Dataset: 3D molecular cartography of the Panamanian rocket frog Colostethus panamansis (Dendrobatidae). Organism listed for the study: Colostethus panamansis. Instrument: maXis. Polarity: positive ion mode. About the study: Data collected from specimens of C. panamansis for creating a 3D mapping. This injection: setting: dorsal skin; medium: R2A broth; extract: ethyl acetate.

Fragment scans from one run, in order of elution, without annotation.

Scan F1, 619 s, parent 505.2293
{"ms2": [[211.106,1.00],[120.080,0.73],[141.102,0.38],[169.096,0.32],[166.087,0.27],[197.121,0.19],[146.057,0.17],[444.352,0.17],[261.156,0.16],[173.126,0.15],[189.085,0.15],[340.153,0.15],[263.141,0.14],[121.087,0.14],[231.113,0.14],[392.246,0.13],[148.067,0.13],[232.099,0.13],[328.128,0.12],[265.139,0.12],[277.120,0.11],[145.067,0.11],[445.348,0.11],[332.137,0.10],[198.120,0.10],[230.141,0.10],[206.142,0.09],[226.122,0.09]]}

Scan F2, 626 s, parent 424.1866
{"ms2": [[120.081,1.00],[231.113,0.24],[186.090,0.19],[166.086,0.15],[232.119,0.09],[200.148,0.05],[156.105,0.05],[103.042,0.05],[167.084,0.04],[121.086,0.04],[342.990,0.04],[333.132,0.04],[192.049,0.04],[309.125,0.04],[281.153,0.04],[136.067,0.03],[187.097,0.03],[210.072,0.03],[200.035,0.03],[158.095,0.03],[230.118,0.03],[194.080,0.03],[171.067,0.03],[379.126,0.03],[202.110,0.03],[240.237,0.03],[250.113,0.03],[243.284,0.03]]}

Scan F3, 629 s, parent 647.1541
{"ms2": [[208.060,1.00],[178.019,0.96],[356.059,0.62],[238.071,0.58],[563.103,0.39],[256.084,0.36],[220.056,0.35],[319.047,0.30],[130.051,0.23],[257.087,0.21],[253.032,0.21],[229.157,0.21],[209.066,0.21],[629.152,0.19],[565.101,0.16],[599.272,0.16],[176.073,0.16],[164.073,0.15],[353.223,0.15],[243.037,0.14],[299.103,0.14],[100.039,0.14],[321.233,0.13],[180.034,0.13],[468.068,0.13],[274.090,0.13],[194.081,0.13],[149.057,0.12]]}

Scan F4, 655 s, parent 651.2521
{"ms2": [[651.248,1.00],[401.120,0.32],[337.233,0.24],[335.221,0.17],[319.228,0.13],[383.109,0.12],[589.249,0.12],[649.257,0.11],[623.244,0.10],[607.249,0.10],[337.197,0.09],[321.240,0.09],[381.108,0.08],[584.257,0.08],[607.285,0.07],[335.103,0.07],[385.120,0.07],[174.981,0.07],[583.270,0.06],[336.216,0.06],[648.547,0.06],[277.179,0.06],[590.259,0.06],[624.254,0.06],[247.139,0.06],[377.254,0.06],[329.152,0.06],[608.265,0.06]]}

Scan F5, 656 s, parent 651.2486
{"ms2": [[651.253,1.00],[335.220,0.51],[337.231,0.43],[321.243,0.27],[649.253,0.17],[319.224,0.16],[401.112,0.16],[336.220,0.15],[383.103,0.14],[338.240,0.11],[402.119,0.10],[208.062,0.10],[400.119,0.09],[401.147,0.09],[207.100,0.09],[623.260,0.09],[409.083,0.08],[608.248,0.08],[165.084,0.08],[365.091,0.08],[317.094,0.08],[339.113,0.08],[209.064,0.07],[624.261,0.07],[136.048,0.07],[178.014,0.07],[195.066,0.07],[648.545,0.07]]}

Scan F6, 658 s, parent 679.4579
{"ms2": [[679.458,1.00],[677.441,0.21],[173.079,0.06],[591.276,0.06],[287.151,0.05],[337.246,0.04],[351.216,0.04],[223.094,0.03],[335.217,0.03],[341.114,0.03],[333.199,0.02],[291.197,0.02],[237.110,0.02],[309.197,0.02],[339.020,0.02],[365.191,0.02],[350.192,0.02],[353.249,0.02],[367.204,0.02],[209.081,0.02],[97.065,0.02],[433.210,0.02],[208.147,0.02],[437.191,0.02],[325.145,0.02],[381.155,0.02],[115.079,0.02],[118.064,0.02]]}

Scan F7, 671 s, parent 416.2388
{"ms2": [[271.167,1.00],[225.159,0.44],[257.147,0.17],[227.144,0.17],[211.143,0.15],[272.171,0.13],[158.117,0.12],[167.117,0.12],[213.123,0.11],[118.088,0.11],[172.098,0.11],[299.184,0.10],[141.141,0.10],[239.140,0.10],[225.094,0.10],[181.128,0.10],[169.140,0.10],[381.287,0.09],[223.074,0.09],[170.087,0.09],[373.185,0.09],[112.075,0.08],[197.161,0.08],[226.166,0.08],[242.111,0.08],[226.145,0.08],[372.212,0.07],[311.121,0.07]]}

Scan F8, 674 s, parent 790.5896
{"ms2": [[117.091,1.00],[233.177,0.57],[175.131,0.40],[790.593,0.35],[115.077,0.17],[287.148,0.14],[176.134,0.13],[407.298,0.12],[118.095,0.11],[773.545,0.11],[293.241,0.11],[291.219,0.10],[480.271,0.09],[121.033,0.09],[773.590,0.09],[367.269,0.09],[349.258,0.09],[503.300,0.08],[459.215,0.08],[357.151,0.08],[398.158,0.08],[229.109,0.08],[488.364,0.08],[460.173,0.07],[477.221,0.07],[350.261,0.07],[431.289,0.07],[557.191,0.07]]}

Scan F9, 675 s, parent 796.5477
{"ms2": [[796.547,1.00],[794.544,0.09],[793.518,0.09],[209.114,0.02],[322.137,0.02],[135.081,0.02],[481.263,0.02],[749.316,0.02],[293.062,0.02],[427.248,0.02],[452.236,0.02],[411.146,0.02],[793.281,0.02],[409.178,0.02],[395.213,0.02],[253.146,0.02],[334.117,0.02],[466.218,0.01],[233.088,0.01],[304.105,0.01],[407.185,0.01],[434.124,0.01],[235.169,0.01],[305.068,0.01],[254.139,0.01],[473.248,0.01],[438.219,0.01],[763.247,0.01]]}

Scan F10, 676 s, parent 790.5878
{"ms2": [[117.090,1.00],[175.132,0.63],[233.173,0.42],[790.596,0.18],[176.148,0.15],[291.217,0.14],[788.616,0.11],[234.177,0.11],[349.252,0.11],[115.077,0.10],[315.145,0.10],[407.294,0.10],[237.120,0.10],[339.159,0.09],[498.997,0.08],[208.045,0.08],[453.264,0.08],[774.584,0.08],[679.392,0.08],[411.130,0.08],[474.314,0.07],[244.128,0.07],[137.099,0.07],[229.183,0.07],[271.156,0.07],[773.588,0.07],[117.052,0.07],[788.567,0.07]]}

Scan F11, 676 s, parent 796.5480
{"ms2": [[796.549,1.00],[793.529,0.30],[794.522,0.16],[414.128,0.07],[277.215,0.04],[302.121,0.03],[413.274,0.03],[275.098,0.03],[409.280,0.03],[133.086,0.03],[223.068,0.03],[496.325,0.03],[256.168,0.03],[166.093,0.03],[465.225,0.03],[293.114,0.02],[439.250,0.02],[135.010,0.02],[369.359,0.02],[119.083,0.02],[233.197,0.02],[418.159,0.02],[465.265,0.02],[469.213,0.02],[437.278,0.02],[734.416,0.02],[793.331,0.02],[244.085,0.02]]}

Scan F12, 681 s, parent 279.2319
{"ms2": [[196.060,1.00],[219.175,0.64],[279.231,0.26],[163.115,0.15],[99.043,0.14],[235.163,0.13],[203.149,0.13],[220.182,0.13],[135.083,0.12],[178.053,0.11],[107.088,0.10],[121.099,0.10],[120.082,0.09],[109.104,0.09],[115.078,0.07],[237.215,0.07],[259.054,0.07],[95.012,0.07],[124.080,0.07],[163.093,0.07],[218.130,0.07],[222.191,0.07],[217.057,0.07],[223.209,0.07],[170.073,0.07],[177.057,0.06],[247.136,0.06],[123.067,0.06]]}

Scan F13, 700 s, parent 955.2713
{"ms2": [[554.008,1.00],[955.268,0.18],[555.009,0.16],[103.076,0.09],[147.102,0.08],[686.082,0.05],[556.005,0.04],[133.086,0.04],[642.067,0.04],[938.248,0.03],[598.032,0.02],[462.012,0.02]]}

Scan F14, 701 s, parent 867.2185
{"ms2": [[554.008,1.00],[867.216,0.14],[555.009,0.11],[556.009,0.05],[147.101,0.04],[642.059,0.04],[103.075,0.04],[686.089,0.03],[850.188,0.03]]}

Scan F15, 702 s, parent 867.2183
{"ms2": [[554.009,1.00],[555.010,0.16],[867.221,0.13],[103.075,0.09],[556.004,0.07],[147.102,0.06],[686.088,0.05],[642.058,0.05],[850.198,0.02]]}

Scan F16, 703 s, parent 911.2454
{"ms2": [[554.011,1.00],[911.245,0.18],[555.014,0.12],[103.075,0.10],[147.102,0.06],[642.057,0.05],[556.007,0.04],[133.082,0.04],[686.091,0.04],[909.607,0.04],[894.214,0.04],[909.652,0.03],[605.552,0.02]]}

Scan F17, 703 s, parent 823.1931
{"ms2": [[554.008,1.00],[555.008,0.13],[823.185,0.09],[103.077,0.08],[147.102,0.05],[556.006,0.05],[642.061,0.03],[686.090,0.02]]}

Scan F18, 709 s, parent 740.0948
{"ms2": [[740.099,1.00],[737.509,0.32],[242.136,0.24],[554.003,0.16],[738.505,0.14],[164.009,0.11],[737.454,0.10],[185.083,0.08],[202.082,0.07],[141.052,0.07],[554.996,0.07],[347.264,0.06],[243.139,0.06],[385.193,0.06],[215.093,0.05],[464.314,0.05],[575.513,0.05],[601.473,0.05],[144.047,0.04],[246.090,0.04],[577.521,0.04],[597.305,0.04],[597.544,0.04],[353.145,0.04],[283.117,0.04],[414.133,0.04],[423.031,0.04],[240.090,0.04]]}

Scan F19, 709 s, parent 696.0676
{"ms2": [[696.075,1.00],[693.488,0.20],[198.109,0.14],[694.484,0.06],[213.136,0.04],[421.042,0.04],[117.091,0.04],[555.014,0.03],[158.054,0.03],[281.098,0.03],[381.258,0.02],[414.132,0.02],[282.289,0.02],[241.215,0.02],[111.078,0.02],[423.192,0.02],[156.032,0.02],[693.380,0.02],[556.009,0.02],[321.251,0.02],[141.057,0.02],[694.566,0.02],[327.009,0.02],[153.069,0.02],[203.012,0.02],[265.116,0.02],[367.987,0.02],[694.376,0.02]]}

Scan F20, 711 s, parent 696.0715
{"ms2": [[696.068,1.00],[693.467,0.21],[198.110,0.21],[694.486,0.14],[414.129,0.11],[551.504,0.09],[141.050,0.09],[203.135,0.07],[556.005,0.07],[323.118,0.06],[693.280,0.05],[230.144,0.05],[138.094,0.05],[411.207,0.05],[693.323,0.05],[175.132,0.04],[677.448,0.04],[552.500,0.04],[307.965,0.04],[256.263,0.04],[694.304,0.04],[335.218,0.04],[693.800,0.04],[96.092,0.04],[420.220,0.04],[117.089,0.04],[235.143,0.04],[319.149,0.04]]}

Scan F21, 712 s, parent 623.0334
{"ms2": [[623.032,1.00],[540.008,0.92],[558.014,0.41],[477.989,0.40],[393.972,0.24],[475.991,0.22],[455.986,0.17],[413.979,0.13],[415.973,0.12],[331.955,0.11],[541.007,0.11],[351.959,0.11],[289.945,0.09],[457.983,0.07],[478.979,0.07],[290.928,0.06],[333.946,0.05],[559.020,0.05],[395.962,0.05],[311.948,0.05],[287.947,0.05],[391.980,0.04],[373.963,0.04],[125.990,0.04],[329.960,0.04],[248.978,0.04],[245.936,0.04]]}

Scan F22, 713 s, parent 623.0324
{"ms2": [[623.034,1.00],[540.006,0.86],[477.990,0.34],[558.018,0.28],[475.995,0.19],[393.969,0.16],[455.986,0.13],[331.954,0.12],[413.977,0.11],[541.010,0.11],[415.972,0.11],[289.945,0.09],[351.960,0.09],[620.440,0.07],[457.985,0.07],[269.938,0.05],[478.991,0.05],[353.955,0.05],[395.971,0.04],[292.925,0.04],[333.951,0.04],[309.952,0.04],[311.950,0.04],[329.963,0.04],[291.943,0.04],[619.440,0.03],[290.925,0.03],[349.965,0.03]]}

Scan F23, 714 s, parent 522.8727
{"ms2": [[117.091,1.00],[175.134,0.85],[521.339,0.45],[234.179,0.26],[233.177,0.26],[389.255,0.22],[520.307,0.21],[305.250,0.19],[314.200,0.17],[387.237,0.17],[320.235,0.17],[504.330,0.17],[465.269,0.16],[487.322,0.16],[335.192,0.16],[115.072,0.15],[521.191,0.15],[291.220,0.14],[273.163,0.14],[124.090,0.14],[282.055,0.14],[342.158,0.13],[165.098,0.13],[447.295,0.13],[193.145,0.13],[286.107,0.13],[153.075,0.13]]}

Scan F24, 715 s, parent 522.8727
{"ms2": [[117.091,1.00],[233.172,0.52],[175.133,0.48],[447.290,0.30],[521.335,0.29],[429.275,0.25],[313.201,0.23],[389.249,0.22],[487.324,0.21],[327.201,0.19],[371.247,0.17],[133.085,0.16],[176.140,0.15],[505.342,0.14],[291.211,0.13],[305.243,0.13],[337.232,0.13],[286.921,0.13],[349.246,0.12],[520.257,0.12],[390.253,0.11],[177.132,0.11],[502.310,0.11],[520.201,0.11],[108.092,0.11],[113.140,0.11],[135.112,0.11],[517.545,0.11]]}

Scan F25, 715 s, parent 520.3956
{"ms2": [[233.177,1.00],[117.092,0.96],[517.371,0.86],[175.137,0.62],[518.380,0.59],[299.061,0.43],[447.294,0.36],[313.197,0.30],[115.076,0.29],[223.057,0.26],[224.080,0.26],[505.330,0.25],[281.047,0.24],[195.110,0.23],[269.081,0.22],[387.247,0.22],[173.117,0.21],[478.190,0.20],[407.302,0.20],[118.095,0.19],[275.135,0.19],[518.265,0.19],[193.149,0.18],[258.236,0.18],[389.253,0.18],[157.124,0.18],[241.227,0.17],[235.170,0.17]]}

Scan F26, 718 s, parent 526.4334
{"ms2": [[523.599,1.00],[524.599,0.35],[133.086,0.25],[327.198,0.18],[301.912,0.10],[522.607,0.09],[273.930,0.08],[241.214,0.07],[509.395,0.07],[285.918,0.06],[526.428,0.06],[299.899,0.06],[510.419,0.05],[289.118,0.05],[177.111,0.04],[271.314,0.04],[328.197,0.04],[110.103,0.04],[233.134,0.04],[475.739,0.04],[105.087,0.04],[117.091,0.04],[255.939,0.04],[244.909,0.04],[131.069,0.04],[135.104,0.04],[241.124,0.04],[197.190,0.04]]}

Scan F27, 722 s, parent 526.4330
{"ms2": [[523.600,1.00],[133.087,0.77],[524.604,0.51],[327.201,0.35],[177.113,0.31],[239.150,0.14],[241.223,0.12],[222.143,0.12],[270.303,0.11],[183.207,0.09],[235.139,0.08],[152.051,0.08],[366.238,0.08],[257.923,0.08],[522.604,0.08],[299.914,0.08],[461.843,0.08],[523.321,0.07],[509.404,0.07],[524.340,0.07],[107.073,0.07],[285.911,0.07],[309.196,0.07],[344.136,0.06],[126.054,0.06],[305.139,0.06],[524.863,0.06],[510.419,0.06]]}

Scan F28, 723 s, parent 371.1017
{"ms2": [[285.010,1.00],[299.060,0.46],[267.000,0.36],[303.022,0.25],[268.980,0.25],[286.010,0.22],[283.030,0.18],[300.065,0.17],[281.050,0.16],[167.054,0.14],[355.071,0.12],[368.422,0.12],[304.022,0.11],[356.070,0.10],[268.001,0.09],[265.019,0.09],[369.295,0.07],[169.038,0.07],[357.066,0.06],[121.098,0.06],[149.050,0.05],[305.028,0.05],[168.057,0.04],[180.107,0.04],[127.069,0.04],[345.227,0.04],[276.250,0.04],[288.988,0.04]]}

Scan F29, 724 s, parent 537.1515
{"ms2": [[355.068,1.00],[285.009,0.79],[299.062,0.75],[223.064,0.68],[225.041,0.54],[356.071,0.38],[266.998,0.26],[300.064,0.26],[303.020,0.25],[282.278,0.24],[286.010,0.18],[268.979,0.17],[357.065,0.15],[371.097,0.15],[301.062,0.13],[167.053,0.13],[281.049,0.12],[373.075,0.12],[461.277,0.12],[224.065,0.10],[227.033,0.10],[283.026,0.08],[299.310,0.08],[359.025,0.08],[226.043,0.07],[207.031,0.06],[282.046,0.06],[372.104,0.06]]}

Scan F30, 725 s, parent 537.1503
{"ms2": [[355.071,1.00],[225.043,0.74],[285.009,0.70],[299.062,0.52],[223.064,0.46],[282.277,0.44],[303.021,0.29],[356.070,0.23],[286.009,0.19],[281.050,0.15],[224.064,0.14],[300.063,0.14],[167.054,0.13],[357.074,0.13],[283.034,0.12],[267.001,0.11],[461.284,0.11],[281.292,0.10],[299.304,0.09],[207.030,0.09],[268.976,0.09],[373.084,0.09],[301.058,0.08],[282.055,0.08],[287.002,0.08],[267.999,0.08],[283.284,0.07],[372.109,0.07]]}

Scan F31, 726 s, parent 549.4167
{"ms2": [[175.134,1.00],[233.177,0.83],[117.091,0.78],[115.076,0.49],[389.247,0.46],[355.071,0.36],[547.368,0.35],[313.200,0.32],[447.294,0.24],[546.377,0.22],[285.006,0.21],[291.216,0.21],[231.166,0.20],[371.097,0.17],[223.070,0.15],[225.036,0.15],[271.174,0.14],[547.228,0.14],[193.008,0.14],[234.178,0.14],[255.158,0.13],[487.318,0.13],[161.141,0.13],[123.085,0.12],[407.295,0.11],[235.177,0.11],[465.343,0.11],[371.245,0.11]]}

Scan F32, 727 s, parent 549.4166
{"ms2": [[117.091,1.00],[233.175,0.90],[175.131,0.89],[547.357,0.88],[355.068,0.50],[389.249,0.50],[115.075,0.48],[313.198,0.34],[251.187,0.25],[407.294,0.24],[291.215,0.24],[487.321,0.23],[505.334,0.22],[331.207,0.21],[271.162,0.19],[449.171,0.19],[157.122,0.18],[97.068,0.18],[231.159,0.16],[349.262,0.16],[339.153,0.15],[265.144,0.15],[430.281,0.14],[133.104,0.14],[286.010,0.14],[320.164,0.14],[333.208,0.14]]}

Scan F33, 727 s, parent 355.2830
{"ms2": [[355.280,1.00],[175.085,0.27],[147.091,0.13],[309.145,0.09],[173.108,0.08],[159.092,0.07],[292.128,0.05],[185.105,0.04],[353.258,0.04],[187.090,0.04],[189.107,0.04],[199.120,0.03],[245.129,0.03],[184.061,0.03],[256.147,0.03],[109.067,0.03],[124.118,0.03],[313.254,0.03],[335.128,0.03],[151.110,0.03],[178.155,0.03],[253.250,0.03],[182.033,0.02],[246.140,0.02],[148.075,0.02],[335.181,0.02],[276.248,0.02],[285.003,0.02]]}

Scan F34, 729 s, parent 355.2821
{"ms2": [[355.282,1.00],[175.086,0.36],[309.143,0.11],[189.103,0.08],[147.093,0.07],[187.085,0.06],[176.093,0.06],[149.131,0.06],[160.097,0.05],[161.097,0.04],[173.110,0.04],[335.120,0.04],[103.078,0.04],[118.075,0.04],[159.089,0.04],[142.048,0.04],[266.201,0.03],[263.229,0.03],[105.071,0.03],[193.161,0.03],[113.102,0.03],[163.084,0.03],[177.092,0.03],[149.054,0.03],[239.130,0.03],[312.181,0.03],[189.076,0.03],[169.082,0.03]]}

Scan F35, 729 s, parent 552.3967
{"ms2": [[355.071,1.00],[223.065,0.65],[299.063,0.39],[356.069,0.28],[550.630,0.26],[225.044,0.26],[371.102,0.24],[285.012,0.21],[300.064,0.12],[281.053,0.12],[175.133,0.11],[233.174,0.09],[226.047,0.09],[117.089,0.09],[224.067,0.08],[357.067,0.08],[303.023,0.08],[266.998,0.07],[286.012,0.07],[291.219,0.07],[373.090,0.06],[372.113,0.06],[447.297,0.06],[327.203,0.06],[359.039,0.06],[374.073,0.06],[429.280,0.06],[389.251,0.05]]}

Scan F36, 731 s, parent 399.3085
{"ms2": [[399.308,1.00],[397.294,0.04],[291.172,0.03],[243.068,0.03],[239.102,0.02],[98.067,0.02],[222.156,0.02],[287.211,0.02],[103.054,0.02],[397.230,0.02],[177.156,0.02],[255.132,0.02],[284.095,0.01],[120.075,0.01],[136.021,0.01],[322.207,0.01],[194.075,0.01],[241.142,0.01],[335.160,0.01],[142.033,0.01],[168.190,0.01],[355.218,0.01],[336.211,0.01],[169.075,0.01],[129.059,0.01],[205.031,0.01],[212.129,0.01],[221.095,0.01]]}

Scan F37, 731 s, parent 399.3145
{"ms2": [[399.309,1.00],[291.170,0.05],[397.283,0.05],[243.070,0.03],[336.224,0.02],[100.076,0.02],[397.227,0.02],[123.121,0.02],[210.117,0.02],[233.133,0.01],[235.257,0.01],[337.168,0.01],[150.098,0.01],[159.105,0.01],[239.130,0.01],[345.208,0.01],[155.080,0.01],[338.292,0.01],[177.158,0.01],[210.095,0.01],[199.115,0.01],[211.098,0.01],[364.083,0.01],[120.075,0.01],[261.095,0.01],[397.115,0.01],[211.120,0.01],[173.082,0.01]]}

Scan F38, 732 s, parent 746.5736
{"ms2": [[133.083,1.00],[177.114,0.56],[315.289,0.24],[271.257,0.23],[113.129,0.22],[605.555,0.20],[113.065,0.20],[183.213,0.20],[547.331,0.20],[227.231,0.20],[117.089,0.20],[729.531,0.20],[730.537,0.17],[265.170,0.15],[178.120,0.12],[743.557,0.11],[598.300,0.10],[267.173,0.10],[339.115,0.10],[123.124,0.10],[473.324,0.10],[744.299,0.09],[318.790,0.09],[371.253,0.09],[316.301,0.09],[353.207,0.09],[503.292,0.09],[744.549,0.09]]}

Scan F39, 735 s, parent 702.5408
{"ms2": [[355.072,1.00],[563.506,0.85],[299.065,0.83],[359.029,0.56],[223.064,0.53],[225.047,0.42],[285.013,0.40],[133.087,0.40],[167.051,0.27],[300.069,0.24],[360.025,0.22],[177.115,0.22],[357.058,0.21],[686.534,0.19],[356.060,0.18],[429.092,0.18],[281.048,0.17],[371.102,0.16],[361.029,0.16],[303.017,0.15],[564.519,0.15],[373.084,0.14],[183.210,0.13],[266.997,0.13],[503.301,0.13],[315.288,0.13],[271.253,0.12],[265.176,0.11]]}

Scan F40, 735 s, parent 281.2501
{"ms2": [[279.229,1.00],[134.099,0.40],[135.103,0.22],[95.084,0.21],[149.023,0.20],[180.146,0.17],[139.110,0.16],[279.194,0.14],[211.143,0.14],[163.117,0.14],[178.015,0.13],[211.110,0.13],[222.097,0.13],[236.108,0.13],[193.137,0.12],[183.141,0.12],[97.067,0.12],[124.053,0.11],[137.132,0.11],[151.112,0.11],[238.102,0.11],[137.045,0.11],[263.106,0.11],[138.052,0.11],[109.104,0.10],[200.202,0.10],[137.117,0.10],[205.195,0.10]]}

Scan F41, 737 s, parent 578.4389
{"ms2": [[575.420,1.00],[576.417,0.94],[117.092,0.36],[233.175,0.35],[175.131,0.31],[115.075,0.15],[351.061,0.14],[291.221,0.12],[118.095,0.11],[429.280,0.11],[407.304,0.09],[447.292,0.08],[157.122,0.08],[425.080,0.08],[176.132,0.06],[389.252,0.05],[289.076,0.05],[214.989,0.05],[157.083,0.05],[173.123,0.05],[499.099,0.04],[426.076,0.04],[505.326,0.04],[266.094,0.04],[367.291,0.04],[408.308,0.04],[517.298,0.04],[251.182,0.04]]}

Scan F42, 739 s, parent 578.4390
{"ms2": [[117.092,1.00],[175.134,0.90],[575.414,0.74],[233.173,0.73],[576.415,0.47],[115.076,0.27],[291.224,0.22],[389.250,0.21],[563.375,0.20],[176.138,0.17],[371.249,0.14],[255.159,0.14],[313.196,0.14],[349.257,0.14],[309.224,0.12],[425.079,0.11],[407.302,0.11],[487.313,0.10],[367.276,0.08],[118.094,0.08],[132.103,0.08],[165.089,0.08],[186.122,0.08],[294.142,0.07],[331.209,0.07],[251.181,0.07],[232.998,0.07],[157.118,0.06]]}

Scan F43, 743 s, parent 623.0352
{"ms2": [[623.033,1.00],[540.007,0.79],[477.989,0.35],[558.017,0.33],[475.992,0.20],[393.972,0.18],[415.969,0.13],[413.979,0.12],[455.991,0.12],[541.008,0.11],[331.954,0.09],[351.958,0.08],[289.944,0.07],[269.937,0.06],[373.963,0.05],[329.964,0.05],[125.991,0.04],[495.996,0.04],[391.974,0.04],[395.955,0.04],[539.949,0.04],[353.960,0.04],[287.949,0.04],[204.972,0.04],[411.980,0.04],[354.942,0.03],[352.945,0.03]]}

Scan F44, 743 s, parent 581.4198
{"ms2": [[117.090,1.00],[175.134,0.89],[133.085,0.87],[371.232,0.59],[447.297,0.56],[313.199,0.53],[233.173,0.46],[331.210,0.39],[177.114,0.34],[227.195,0.31],[563.368,0.29],[372.246,0.27],[282.280,0.26],[234.193,0.26],[291.206,0.26],[501.080,0.26],[108.078,0.26],[581.427,0.25],[113.102,0.23],[579.214,0.22],[389.252,0.22],[314.198,0.21],[115.072,0.20],[545.352,0.19],[579.427,0.19],[296.286,0.19],[425.227,0.18],[375.071,0.18]]}

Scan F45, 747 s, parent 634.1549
{"ms2": [[634.152,1.00],[357.069,0.99],[356.071,0.62],[358.072,0.59],[301.065,0.58],[225.058,0.50],[300.064,0.42],[223.065,0.37],[287.008,0.36],[359.070,0.34],[299.061,0.33],[224.066,0.33],[302.063,0.32],[355.071,0.32],[227.042,0.31],[362.029,0.24],[286.013,0.22],[285.011,0.21],[361.024,0.21],[373.099,0.21],[226.046,0.18],[374.104,0.16],[375.085,0.16],[288.009,0.15],[167.055,0.15],[228.043,0.15],[283.053,0.13],[360.036,0.12]]}

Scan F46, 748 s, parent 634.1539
{"ms2": [[634.147,1.00],[357.068,0.98],[358.067,0.89],[301.058,0.58],[356.069,0.57],[359.064,0.45],[223.062,0.43],[300.062,0.42],[225.054,0.41],[355.067,0.40],[287.008,0.37],[299.060,0.31],[224.063,0.30],[373.097,0.28],[302.058,0.27],[361.025,0.26],[285.008,0.25],[362.026,0.24],[227.037,0.23],[286.007,0.22],[226.059,0.18],[226.045,0.18],[288.004,0.17],[360.027,0.16],[289.004,0.14],[375.086,0.13],[374.093,0.12],[372.099,0.12]]}

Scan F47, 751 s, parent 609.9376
{"ms2": [[175.132,1.00],[117.092,0.85],[233.180,0.75],[355.069,0.53],[389.252,0.35],[115.076,0.35],[291.217,0.26],[234.185,0.22],[349.265,0.14],[447.311,0.14],[285.015,0.13],[157.108,0.12],[239.099,0.12],[593.341,0.12],[407.309,0.12],[408.306,0.12],[223.073,0.11],[167.062,0.11],[118.085,0.11],[608.292,0.11],[256.170,0.10],[333.188,0.10],[429.269,0.10],[176.137,0.10],[608.242,0.10],[563.407,0.09],[186.126,0.09],[293.144,0.09]]}

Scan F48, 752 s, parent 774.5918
{"ms2": [[355.071,1.00],[299.061,0.79],[359.028,0.76],[223.063,0.71],[225.047,0.32],[371.103,0.30],[356.066,0.29],[167.057,0.28],[133.083,0.28],[285.008,0.27],[177.111,0.26],[429.089,0.23],[297.081,0.21],[341.020,0.20],[774.583,0.19],[149.048,0.17],[117.092,0.16],[303.018,0.15],[757.566,0.14],[239.099,0.14],[360.050,0.12],[415.033,0.12],[373.075,0.12],[271.261,0.12],[445.115,0.11],[161.117,0.11],[168.066,0.11],[227.243,0.10]]}

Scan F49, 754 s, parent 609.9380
{"ms2": [[117.092,1.00],[175.134,0.75],[233.176,0.73],[291.214,0.28],[157.118,0.19],[389.243,0.17],[355.064,0.17],[115.079,0.14],[367.264,0.13],[176.137,0.12],[371.245,0.12],[118.092,0.12],[447.281,0.11],[407.297,0.11],[239.093,0.09],[331.205,0.09],[606.394,0.09],[215.140,0.09],[569.384,0.08],[408.300,0.08],[505.330,0.08],[563.373,0.08],[186.124,0.07],[517.293,0.07],[349.253,0.07],[285.013,0.07],[313.198,0.07],[448.298,0.06]]}

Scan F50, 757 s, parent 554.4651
{"ms2": [[551.630,1.00],[552.633,0.40],[283.173,0.14],[299.063,0.11],[550.628,0.10],[195.123,0.09],[133.087,0.09],[285.007,0.08],[285.045,0.08],[223.061,0.08],[241.214,0.07],[465.394,0.06],[173.092,0.06],[337.222,0.06],[355.064,0.06],[299.360,0.06],[283.130,0.05],[552.567,0.05],[315.289,0.05],[177.111,0.05],[125.161,0.04],[141.053,0.04],[105.068,0.04],[279.109,0.04],[325.077,0.04],[350.118,0.04],[283.261,0.04],[390.103,0.04]]}

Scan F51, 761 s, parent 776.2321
{"ms2": [[355.076,1.00],[299.063,0.50],[359.033,0.49],[223.066,0.42],[356.072,0.40],[371.107,0.40],[429.092,0.35],[285.014,0.30],[225.047,0.22],[300.064,0.19],[372.111,0.18],[357.065,0.17],[297.087,0.17],[430.092,0.15],[373.096,0.15],[360.023,0.14],[341.020,0.13],[281.055,0.13],[286.012,0.11],[429.056,0.09],[371.063,0.09],[446.125,0.09],[445.126,0.08],[282.048,0.07],[167.056,0.07],[415.037,0.06],[301.062,0.06],[239.096,0.06]]}
